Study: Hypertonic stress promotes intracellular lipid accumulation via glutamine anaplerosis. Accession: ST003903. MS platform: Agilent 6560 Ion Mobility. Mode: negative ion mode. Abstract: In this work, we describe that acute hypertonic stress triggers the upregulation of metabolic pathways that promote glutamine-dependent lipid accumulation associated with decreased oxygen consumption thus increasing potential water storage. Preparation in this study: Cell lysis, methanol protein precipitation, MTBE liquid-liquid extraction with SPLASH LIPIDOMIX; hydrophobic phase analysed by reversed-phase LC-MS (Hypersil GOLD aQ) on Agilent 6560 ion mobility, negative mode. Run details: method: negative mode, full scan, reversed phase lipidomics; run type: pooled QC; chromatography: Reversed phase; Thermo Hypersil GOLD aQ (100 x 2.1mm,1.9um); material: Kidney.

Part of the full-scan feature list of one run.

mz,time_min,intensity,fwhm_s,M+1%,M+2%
276.9974,7.44,1.0e4,71,-,-
361.0101,7.44,1.0e4,224,-,-
525.0252,7.44,9.9e3,186,-,-
230.9877,7.44,8.6e3,17,-,-
409.0107,7.44,8.5e3,8,-,-
254.9959,7.44,7.9e3,10,-,-
343.0080,7.44,7.7e3,31,-,-
523.0224,7.45,8.8e3,145,-,-
257.0052,7.45,8.1e3,14,-,-
173.0454,7.47,1.4e4,29,-,-
459.0184,7.47,9.8e3,334,-,-
421.0135,7.47,9.6e3,72,-,-
571.0281,7.47,8.8e3,190,-,-
795.0464,7.47,8.4e3,121,-,-
855.0522,7.47,7.7e3,138,-,-
489.2730,7.49,1.1e4,28,-,-
319.0073,7.49,1.1e4,9,-,-
357.1905,7.49,1.0e4,30,-,-
651.0339,7.49,9.6e3,167,-,-
573.0278,7.49,9.4e3,141,-,-
264.9914,7.49,9.4e3,35,-,-
293.0020,7.49,8.4e3,31,-,-
393.0103,7.49,8.1e3,8,-,-
139.0068,7.50,1.2e4,23,-,-
513.0222,7.50,1.0e4,85,-,-
287.0005,7.50,1.0e4,23,-,-
317.0060,7.50,1.0e4,26,-,-
541.0261,7.50,9.8e3,150,-,-
557.0276,7.50,9.6e3,199,-,-
443.0173,7.50,9.6e3,79,-,-
429.2117,7.50,9.4e3,7,-,-
783.0462,7.50,9.0e3,284,-,-
749.0446,7.50,9.0e3,108,-,-
439.0141,7.50,9.0e3,124,-,-
475.0250,7.50,8.9e3,8,-,-
345.0087,7.50,8.8e3,66,-,-
539.0252,7.50,8.8e3,145,-,-
849.0524,7.50,8.7e3,89,-,-
129.9758,7.50,8.7e3,19,-,-
445.2428,7.50,8.7e3,31,-,-
635.0333,7.50,8.6e3,79,-,-
305.0065,7.50,8.3e3,16,-,-
389.1812,7.50,8.1e3,26,-,-
781.0470,7.50,8.0e3,99,-,-
447.2226,7.50,7.8e3,26,-,-
963.0612,7.50,7.8e3,69,-,-
383.2795,7.50,7.7e3,12,-,-
265.1478,7.52,1.7e4,8,-,-
297.1533,7.52,1.7e4,9,-,-
994.5893,7.52,1.5e4,7,67,-
387.2017,7.52,1.2e4,26,-,-
445.0171,7.52,1.1e4,98,-,-
666.5107,7.52,1.1e4,10,65,-
339.1997,7.52,1.1e4,9,-,-
373.1862,7.52,1.1e4,24,-,-
415.2325,7.52,1.1e4,27,-,-
329.1604,7.52,1.1e4,30,-,-
127.0400,7.52,9.7e3,31,-,-
403.1966,7.52,9.6e3,26,-,-
505.2641,7.52,9.5e3,25,-,-
521.0233,7.52,8.8e3,149,-,-
317.1600,7.52,8.6e3,39,-,-
491.2773,7.52,8.0e3,9,-,-
439.3788,7.52,8.0e3,29,-,-
257.1388,7.52,7.8e3,76,-,-
397.3322,7.52,7.8e3,34,-,-
299.2592,7.54,1.6e4,9,-,-
459.2290,7.54,1.4e4,23,-,-
551.3799,7.54,1.3e4,9,-,-
431.2277,7.54,1.2e4,25,-,-
299.1495,7.54,1.0e4,30,-,-
345.1557,7.54,1.0e4,27,-,-
185.0815,7.54,9.9e3,34,-,-
341.1831,7.54,9.6e3,15,-,-
293.1774,7.54,9.4e3,23,-,-
809.0473,7.54,9.3e3,236,-,-
461.2367,7.54,9.3e3,28,-,-
501.0262,7.54,9.2e3,6,-,-
199.0034,7.54,9.0e3,36,-,-
679.0370,7.54,9.0e3,40,-,-
111.0451,7.54,8.8e3,36,-,-
287.1168,7.54,8.8e3,28,-,-
481.4255,7.54,8.2e3,47,-,-
381.1750,7.54,8.2e3,6,-,-
315.1446,7.54,8.1e3,36,-,-
327.1710,7.54,8.1e3,8,-,-
359.1700,7.54,8.0e3,21,-,-
587.0277,7.55,1.0e4,156,-,-
543.0272,7.55,9.6e3,65,-,-
763.0436,7.55,8.6e3,197,-,-
349.2363,7.55,8.2e3,10,-,-
423.3843,7.57,2.0e4,12,34,-
669.4572,7.57,1.0e4,8,-,-
299.0072,7.57,8.6e3,24,-,-
333.0103,7.59,1.0e4,109,-,-
555.0253,7.59,9.3e3,221,-,-
827.0491,7.59,7.8e3,179,-,-
319.2642,7.62,1.6e4,7,-,-
286.9941,7.65,1.0e4,9,-,-
369.0071,7.65,9.7e3,12,-,-
